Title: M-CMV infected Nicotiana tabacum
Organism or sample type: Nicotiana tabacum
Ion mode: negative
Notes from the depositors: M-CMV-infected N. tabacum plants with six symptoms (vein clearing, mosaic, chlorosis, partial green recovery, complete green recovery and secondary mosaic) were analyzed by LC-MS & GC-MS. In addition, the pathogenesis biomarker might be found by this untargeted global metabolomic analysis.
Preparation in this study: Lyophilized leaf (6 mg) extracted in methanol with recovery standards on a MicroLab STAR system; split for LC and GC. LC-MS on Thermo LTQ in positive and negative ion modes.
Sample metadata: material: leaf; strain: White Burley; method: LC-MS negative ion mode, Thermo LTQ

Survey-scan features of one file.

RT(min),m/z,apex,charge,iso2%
3.12,350.6,8.4e2,-,-
3.12,313.1,8.3e2,-,-
3.12,587.3,7.1e2,-,-
3.12,482.1,6.7e2,-,-
3.13,481.2,1.2e3,-,-
3.13,371.1,7.5e2,-,-
3.13,649.4,6.7e2,-,-
3.14,479.3,2.9e3,1,-
3.14,254.2,2.7e3,-,-
3.14,853.4,1.4e3,-,-
3.14,869.2,1.4e3,1,-
3.14,267.1,1.2e3,-,-
3.14,450.1,1.1e3,-,-
3.14,453.1,9.4e2,-,-
3.14,409.1,8.3e2,-,-
3.14,425.2,8.0e2,-,-
3.14,566.6,6.9e2,-,-
3.15,225.0,4.7e3,-,-
3.15,214.2,3.7e3,-,-
3.15,206.9,2.6e3,-,-
3.15,869.5,2.0e3,1,-
3.15,367.6,7.9e2,-,-
3.16,300.1,1.2e3,-,-
3.16,221.0,1.1e3,-,-
3.16,317.4,9.3e2,-,-
3.17,361.3,1.3e3,1,-
3.17,359.3,1.1e3,-,-
3.17,328.0,4.3e3,1,17
3.17,777.4,4.0e3,-,-
3.17,754.1,3.1e3,1,-
3.17,305.1,2.5e3,-,-
3.17,770.1,2.3e3,1,-
3.17,261.1,1.9e3,-,-
3.17,278.0,1.9e3,-,-
3.17,304.1,1.8e3,-,-
3.17,527.0,1.7e3,1,-
3.17,756.1,1.6e3,-,-
3.17,335.2,1.6e3,1,-
3.17,316.0,1.3e3,-,-
3.17,289.2,1.1e3,-,-
3.17,767.2,1.1e3,-,-
3.17,307.1,1.0e3,-,-
3.17,540.9,1.0e3,1,-
3.17,996.9,9.3e2,-,-
3.17,521.2,9.1e2,1,-
3.17,433.3,6.6e2,-,-
3.18,325.9,4.8e3,1,-
3.18,507.1,4.0e3,1,-
3.18,752.2,3.0e3,1,-
3.18,511.2,3.0e3,1,-
3.18,305.9,2.9e3,-,-
3.18,303.5,2.8e3,-,-
3.18,287.8,2.7e3,-,-
3.18,768.1,2.6e3,-,-
3.18,289.9,2.2e3,-,-
3.18,280.0,2.2e3,-,-
3.18,998.9,1.9e3,1,-
3.18,429.3,1.3e3,-,-
3.18,766.1,1.2e3,-,-
3.18,776.0,1.1e3,-,-
3.18,543.0,1.1e3,-,-
3.18,428.2,1.0e3,-,-
3.18,302.1,7.8e2,-,-
3.18,424.2,7.7e2,-,-
3.18,422.2,7.5e2,-,-
3.19,673.3,3.1e3,1,-
3.19,939.4,1.5e3,1,-
3.19,769.5,1.4e3,-,-
3.19,773.9,1.3e3,-,-
3.19,314.1,7.8e2,-,-
3.19,350.2,7.7e2,-,-
3.20,389.1,9.3e2,-,-
3.20,226.1,2.8e3,-,-
3.20,725.4,2.5e3,1,-
3.20,228.2,1.7e3,-,-
3.20,419.3,1.3e3,-,-
3.20,458.0,8.7e2,-,-
3.21,393.2,7.6e2,-,-
3.21,443.4,6.7e2,-,-
3.22,313.0,3.1e3,-,-
3.22,236.5,2.2e3,-,-
3.22,405.2,1.6e3,-,-
3.22,357.2,1.5e3,-,-
3.22,321.2,1.4e3,-,-
3.22,258.4,7.9e2,-,-
3.22,459.0,7.2e2,-,-
3.23,198.2,4.1e3,-,-
3.23,684.4,2.4e3,1,-
3.23,765.1,2.2e3,-,-
3.23,275.1,2.0e3,1,-
3.23,160.2,1.8e3,-,-
3.23,399.1,1.4e3,1,-
3.23,595.3,1.2e3,-,-
3.24,467.4,1.6e3,-,-
3.24,465.2,1.5e3,-,-
3.24,333.1,7.8e2,-,-
3.24,846.4,7.1e2,-,-
3.24,311.5,7.0e2,-,-
3.24,398.3,6.8e2,-,-
3.25,598.2,5.4e3,1,10
3.25,571.2,3.1e3,1,-
3.25,573.2,2.2e3,1,-
3.25,557.2,2.0e3,1,-
3.25,597.5,1.4e3,-,-
3.25,780.0,8.3e2,-,-
3.25,523.2,8.1e2,-,-
3.25,737.1,7.9e2,-,-
3.25,476.2,6.6e2,-,-
3.25,720.4,1.3e3,-,-
3.25,679.5,9.4e2,-,-
3.25,559.4,7.8e2,-,-
3.25,742.4,7.6e2,-,-
3.25,855.5,7.2e2,-,-
3.26,413.3,2.9e3,1,-
3.26,315.0,2.0e3,-,-
3.26,365.3,1.8e3,-,-
3.26,212.1,1.0e3,-,-
3.26,366.3,9.9e2,-,-
3.26,364.5,9.7e2,-,-
3.26,480.2,7.0e2,-,-
3.27,451.4,1.5e3,-,-
3.27,670.2,1.1e3,-,-
3.27,347.1,8.1e2,-,-
3.27,579.2,7.0e2,-,-
3.27,456.4,6.6e2,-,-
3.28,342.1,9.4e2,-,-
3.28,584.6,9.0e2,-,-
3.28,442.4,7.6e2,-,-
3.30,254.5,2.8e3,-,-
3.30,663.3,7.7e2,-,-
3.30,475.2,1.9e3,1,28
3.30,625.3,1.4e3,1,-
3.30,174.1,7.6e2,-,-
3.30,600.8,7.2e2,-,-
3.30,472.5,6.6e2,-,-
3.30,340.6,6.6e2,-,-
3.31,871.4,1.5e3,1,-
3.31,367.3,1.4e3,1,-
3.31,363.3,9.0e2,-,-
3.31,620.4,8.7e2,-,-
3.31,434.8,8.5e2,-,-
3.31,519.7,7.0e2,-,-
3.32,521.1,3.1e3,1,-
3.32,279.1,1.7e3,-,-
3.32,371.2,1.6e3,-,-
3.32,425.3,1.3e3,-,-
3.32,291.1,9.6e2,-,-
3.32,316.8,8.4e2,-,-
3.32,339.1,7.8e2,-,-
3.32,325.1,7.7e2,-,-
3.32,725.7,7.2e2,-,-
3.33,416.4,1.7e3,-,-
3.34,429.1,2.1e3,-,-
3.34,824.8,9.6e2,-,-
3.34,559.2,7.5e2,1,-
3.34,740.5,7.4e2,-,-
3.34,369.2,7.1e2,-,-
3.34,401.0,2.3e3,-,-
3.34,717.2,1.3e3,-,-
3.34,323.1,1.1e3,-,-
3.34,337.3,8.3e2,-,-
3.34,280.3,7.8e2,-,-
3.35,415.2,3.8e3,-,-
3.35,236.8,2.2e3,-,-
3.35,822.2,2.0e3,1,-
3.35,717.4,9.4e2,-,-
3.35,481.1,7.9e2,-,-
3.36,700.4,2.9e3,1,18
3.36,441.3,2.5e3,1,-
3.36,465.0,1.6e3,1,-
3.36,306.9,1.1e3,-,-
3.36,686.3,8.7e2,-,-
3.36,380.6,8.2e2,-,-
3.37,938.3,7.9e2,-,-
3.37,604.6,7.1e2,-,-
3.37,353.2,7.0e2,-,-
3.38,520.9,2.7e3,-,-
3.38,249.1,2.0e3,-,-
3.38,366.3,8.8e2,-,-
3.39,208.1,4.0e3,-,-
3.39,385.1,1.3e3,-,-
3.39,273.0,8.8e2,-,-
3.39,292.9,7.7e2,-,-
3.39,493.8,7.5e2,-,-
3.39,500.6,7.2e2,-,-
3.39,485.2,6.9e2,-,-
3.39,791.3,2.8e3,1,-
3.39,197.1,2.0e3,-,-
3.39,439.2,1.4e3,1,-
3.39,295.2,1.1e3,-,-
3.39,265.3,9.5e2,-,-
3.39,447.4,8.8e2,-,-
3.39,259.0,8.3e2,-,-
3.39,395.1,7.7e2,-,-
3.40,431.1,5.0e3,1,-
3.40,222.2,2.0e3,-,-
3.40,285.2,1.1e3,-,-
3.40,357.2,9.9e2,-,-
3.40,317.5,7.7e2,-,-
3.40,682.2,7.4e2,-,-
3.40,953.4,7.2e2,-,-
3.40,288.9,6.9e2,-,-
3.41,222.8,3.6e3,1,-
3.41,372.4,9.6e2,-,-
3.41,280.6,8.7e2,-,-
3.41,272.3,7.3e2,-,-
3.41,686.5,6.8e2,-,-
3.41,262.3,6.8e2,-,-
3.41,570.3,6.7e2,-,-
3.42,240.1,1.1e3,-,-
3.42,335.1,9.5e2,-,-
3.42,379.2,9.1e2,-,-
3.42,885.6,6.9e2,-,-
3.42,238.2,6.7e2,-,-
3.43,345.3,8.2e2,-,-
3.43,290.0,7.8e2,-,-
3.43,404.3,7.1e2,-,-
3.43,428.4,6.6e2,-,-
3.43,819.3,1.9e3,1,-
3.43,673.5,1.3e3,-,-
3.43,344.3,1.2e3,-,-
3.43,367.2,9.3e2,-,-
3.43,258.6,8.3e2,-,-
3.43,648.4,7.2e2,-,-
3.43,754.3,6.7e2,-,-
3.43,924.0,6.7e2,-,-
3.44,569.3,1.0e3,-,-
3.44,979.2,9.6e2,1,-
3.44,371.3,8.9e2,-,-
3.44,324.2,7.1e2,-,-
3.45,263.1,2.4e3,-,-
3.45,532.5,9.0e2,-,-
3.45,921.2,7.2e2,1,-
3.46,243.0,5.5e3,-,-
3.46,245.0,4.3e3,-,-
3.46,709.3,1.0e3,-,-
3.46,436.6,6.6e2,-,-
3.47,250.3,2.3e3,-,-
3.47,220.1,9.8e2,-,-
3.47,479.4,8.7e2,-,-
3.47,282.3,8.4e2,-,-
3.47,327.0,7.1e2,-,-
3.47,666.1,7.0e2,-,-
3.47,343.3,5.4e3,-,-
3.47,221.0,2.1e3,-,-
3.47,317.3,1.9e3,-,-
3.47,410.4,1.1e3,-,-
3.47,561.0,9.6e2,-,-
3.47,477.4,8.8e2,-,-
3.47,258.3,7.4e2,-,-
3.48,954.1,3.9e3,1,23
3.48,463.2,1.6e3,-,-
3.48,402.1,1.2e3,-,-
3.48,404.1,1.0e3,-,-
3.48,313.0,9.4e2,-,-
3.48,425.0,9.2e2,-,-
3.48,407.1,6.8e2,1,-
3.48,399.3,6.7e2,-,-
3.48,663.5,6.6e2,-,-
3.49,252.0,1.4e3,-,-
3.49,417.3,1.1e3,-,-
3.49,453.6,7.8e2,-,-
3.49,311.2,7.6e2,-,-
3.49,403.1,7.2e2,-,-
3.50,519.0,2.4e3,1,-
3.50,514.4,1.4e3,1,-
3.50,486.3,1.1e3,-,-
3.50,387.1,8.9e2,-,-
3.50,360.4,8.1e2,-,-
3.50,467.2,7.3e2,-,-
3.50,457.6,7.2e2,-,-
3.50,517.0,7.0e2,-,-
3.50,612.2,6.8e2,-,-
3.51,141.0,1.8e3,-,-
3.51,444.3,1.2e3,-,-
3.51,525.3,1.1e3,1,-
3.51,608.5,8.3e2,-,-
3.51,445.3,8.1e2,-,-
3.51,348.6,7.0e2,-,-
3.51,423.4,6.6e2,-,-
3.52,178.3,3.1e3,-,-
3.52,549.3,2.0e3,1,-
3.52,602.0,1.2e3,-,-
3.52,323.2,1.0e3,-,-
3.52,435.3,9.5e2,-,-
3.52,287.2,8.0e2,-,-
3.52,306.3,6.9e2,-,-
3.52,625.2,3.7e3,1,-
3.52,220.4,1.2e3,-,-
3.52,266.4,9.3e2,-,-
3.52,280.4,7.5e2,-,-
3.53,684.4,3.6e3,1,-
3.53,505.3,1.0e3,-,-
3.53,648.1,9.4e2,1,-
3.53,506.4,8.8e2,-,-
3.53,484.8,6.9e2,-,-
3.54,144.2,4.2e3,-,-
3.54,365.2,2.5e3,-,-
3.54,366.4,1.1e3,-,-
3.54,311.0,8.7e2,-,-
3.54,342.2,8.0e2,-,-
3.55,647.4,1.3e3,-,-
3.55,884.5,9.9e2,-,-
3.55,426.6,7.4e2,-,-
3.56,154.1,2.3e3,-,-
3.56,442.4,2.0e3,1,-
3.56,321.2,1.7e3,-,-
3.56,96.2,1.5e3,-,-
3.56,330.3,1.4e3,-,-
3.56,195.1,1.2e3,-,-
3.56,335.1,1.1e3,-,-
3.56,536.4,1.0e3,-,-
3.56,328.4,1.0e3,-,-
3.56,819.6,7.6e2,-,-
3.56,439.1,7.0e2,-,-
3.56,263.1,1.2e3,-,-
3.56,477.0,9.7e2,-,-
3.56,534.2,7.5e2,-,-
3.56,822.1,6.8e2,-,-
3.56,473.3,6.8e2,-,-
3.56,383.2,6.7e2,-,-
3.57,314.1,1.2e3,-,-
3.57,264.5,1.2e3,-,-
3.57,350.5,1.1e3,-,-
3.58,272.7,1.4e3,-,-
3.58,86.1,1.3e3,-,-
3.58,509.4,9.4e2,-,-
3.58,371.0,9.4e2,-,-
3.58,352.5,7.0e2,-,-
3.58,337.1,6.7e2,-,-
3.58,732.5,6.6e2,-,-
3.59,241.0,3.1e3,-,-
3.59,731.2,2.4e3,1,-
3.59,284.3,2.1e3,-,-
3.59,286.2,1.9e3,-,-
3.59,584.9,1.5e3,1,-
3.59,230.0,9.6e2,-,-
3.59,382.3,8.8e2,-,-
3.59,325.2,7.6e2,-,-
3.59,595.3,6.7e2,-,-
3.60,518.8,3.3e3,1,-
3.60,341.3,2.7e3,1,-
3.60,189.1,2.5e3,-,-
3.60,507.4,2.3e3,1,-
3.60,573.4,2.0e3,-,-
3.60,355.2,1.2e3,-,-
3.60,463.0,9.0e2,-,-
3.60,523.1,8.1e2,-,-
3.60,731.4,7.7e2,-,-
3.60,260.0,6.7e2,-,-
3.60,287.2,6.6e2,-,-
3.60,490.4,3.0e3,1,-
3.60,250.8,3.0e3,1,-
3.60,851.2,1.1e3,-,-
3.60,449.4,9.4e2,-,-
3.60,388.7,8.9e2,-,-
3.61,535.2,2.0e3,-,-
3.61,608.5,1.6e3,1,-
3.61,373.1,1.5e3,-,-
3.61,646.5,7.8e2,1,-
3.61,494.7,7.8e2,-,-
3.62,938.3,2.8e3,-,-
3.62,835.4,2.6e3,1,-
3.62,983.3,2.5e3,1,-
3.62,400.2,1.0e3,-,-
3.62,510.5,7.2e2,-,-
3.63,616.2,9.2e2,-,-
3.63,919.3,7.3e2,-,-
3.63,312.3,7.0e2,-,-
3.63,374.3,6.5e2,-,-
3.64,789.2,5.3e3,-,-
3.64,345.2,8.9e2,1,-
3.64,272.2,7.5e2,-,-
3.65,413.2,5.3e3,1,-
3.65,657.4,2.1e3,-,-
3.65,371.3,1.5e3,-,-
3.65,331.2,1.5e3,1,-
3.65,479.0,1.3e3,-,-
3.65,393.3,1.1e3,-,-
3.65,84.2,8.0e2,-,-
3.65,259.0,7.8e2,-,-
3.65,679.7,7.0e2,-,-
3.65,456.8,2.7e3,-,-
3.65,379.4,1.5e3,-,-
3.65,215.9,1.4e3,-,-
3.65,514.2,1.1e3,-,-
3.65,881.4,8.2e2,-,-
3.65,501.5,7.3e2,-,-
3.65,391.2,6.6e2,-,-
3.66,215.1,4.8e3,-,-
3.66,315.3,1.5e3,-,-
3.66,865.4,9.5e2,1,-
3.66,598.5,8.0e2,-,-
3.66,378.7,7.9e2,-,-
3.66,466.5,6.7e2,-,-
3.67,895.4,2.7e3,1,-
3.67,444.4,2.7e3,1,-
3.67,461.4,2.2e3,1,-
3.67,856.9,1.6e3,-,-
3.67,468.4,1.5e3,1,-
